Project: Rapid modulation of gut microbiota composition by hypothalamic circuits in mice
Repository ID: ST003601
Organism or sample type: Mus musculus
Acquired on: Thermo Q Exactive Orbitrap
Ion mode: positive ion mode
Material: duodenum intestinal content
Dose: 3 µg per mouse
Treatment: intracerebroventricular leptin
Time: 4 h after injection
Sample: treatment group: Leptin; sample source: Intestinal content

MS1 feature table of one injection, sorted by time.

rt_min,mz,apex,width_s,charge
6.21,151.0965,3.5e4,20,-
6.21,192.0688,3.2e4,13,-
6.21,199.1806,3.1e4,72,-
6.27,456.3316,1.7e6,20,1
6.27,100.0756,1.4e6,85,-
6.27,130.1590,1.4e6,20,1
6.27,118.0861,9.9e5,10,-
6.27,286.2736,9.8e5,13,-
6.27,60.0446,6.3e5,20,-
6.27,761.3020,5.8e5,13,-
6.27,72.0808,4.9e5,16,-
6.27,67.0418,3.2e5,66,-
6.27,263.1422,2.9e5,13,-
6.27,74.0600,2.8e5,16,-
6.27,246.1081,2.4e5,13,-
6.27,213.1232,1.8e5,23,-
6.27,574.3128,1.7e5,10,-
6.27,248.1312,1.6e5,10,-
6.27,382.2583,1.1e5,26,-
6.27,103.9552,8.0e4,26,-
6.27,400.3417,7.3e4,20,-
6.27,414.2344,4.3e4,20,-
6.27,192.1017,4.3e4,23,-
6.27,167.1179,3.8e4,43,-
6.27,171.1127,3.3e4,36,-
6.32,454.3159,1.4e6,13,1
6.32,358.2583,1.3e6,13,1
6.32,274.2009,5.0e5,13,-
6.32,286.2010,4.0e5,16,-
6.32,83.0804,3.6e5,16,-
6.32,476.3009,2.8e5,20,-
6.32,442.3161,2.7e5,10,1
6.32,350.2069,2.6e5,16,-
6.32,416.3004,2.1e5,13,-
6.32,246.1598,1.7e5,16,-
6.32,330.3361,1.4e5,13,-
6.32,264.1704,1.1e5,13,-
6.32,70.0653,9.0e4,20,-
6.32,544.3112,8.7e4,13,-
6.32,106.0526,7.9e4,52,-
6.32,226.1435,7.2e4,26,-
6.32,131.0824,5.3e4,30,-
6.32,483.2762,5.2e4,16,-
6.32,105.9534,4.4e4,16,-
6.32,115.0631,4.1e4,66,-
6.32,167.0896,3.9e4,121,-
6.38,230.1748,8.2e5,13,-
6.38,166.0723,7.9e5,13,-
6.38,302.2144,6.3e5,13,1
6.38,363.1328,5.2e5,20,-
6.38,272.2580,4.8e5,13,-
6.38,172.1331,1.7e5,16,-
6.38,337.2733,3.6e4,23,-
6.38,400.3208,3.1e4,59,-
6.43,402.2846,1.3e6,13,-
6.43,164.0739,1.2e6,13,-
6.43,218.1134,7.2e5,13,-
6.43,74.0601,4.5e5,17,-
6.43,398.2897,4.4e5,13,-
6.43,122.0964,3.4e5,30,-
6.43,201.0869,2.8e5,13,-
6.43,142.0863,2.6e5,16,-
6.43,201.1233,2.3e5,13,-
6.43,92.0019,9.7e4,49,-
6.49,302.3049,8.7e5,13,-
6.49,300.1989,8.0e5,13,-
6.49,224.0950,4.6e5,13,-
6.49,72.0808,4.5e5,33,-
6.49,774.5423,4.3e5,13,1
6.49,470.3839,3.3e5,13,-
6.49,438.3209,1.4e5,17,-
6.49,412.2690,1.2e5,13,-
6.49,804.5892,1.1e5,13,1
6.49,165.1022,1.1e5,16,-
6.49,330.2272,8.6e4,13,-
6.49,184.0637,8.3e4,13,-
6.54,752.5580,1.8e6,13,1
6.54,442.3524,8.4e5,23,1
6.54,400.2690,6.5e5,10,-
6.54,790.5377,5.9e5,10,1
6.54,316.2117,3.9e5,13,-
6.54,780.5887,3.6e5,17,1
6.54,359.1920,1.8e5,13,-
6.54,788.5208,1.4e5,10,-
6.54,806.6034,7.3e4,17,-
6.54,344.2430,6.0e4,13,-
6.54,135.0916,3.1e4,20,-
6.60,358.2695,1.1e6,13,1
6.60,444.3682,4.0e5,23,-
6.60,274.1832,2.2e5,17,-
6.60,355.2837,5.3e4,95,-
6.60,258.1698,4.7e4,13,-
6.60,167.0563,4.4e4,65,-
6.65,298.1142,7.5e5,13,-
6.65,85.3936,6.5e5,13,-
6.65,440.3367,5.9e5,20,1
6.65,782.5671,1.2e5,13,-
6.65,398.2533,5.4e4,20,-
6.71,700.5267,5.8e5,13,1
6.71,83.0807,4.2e5,33,-
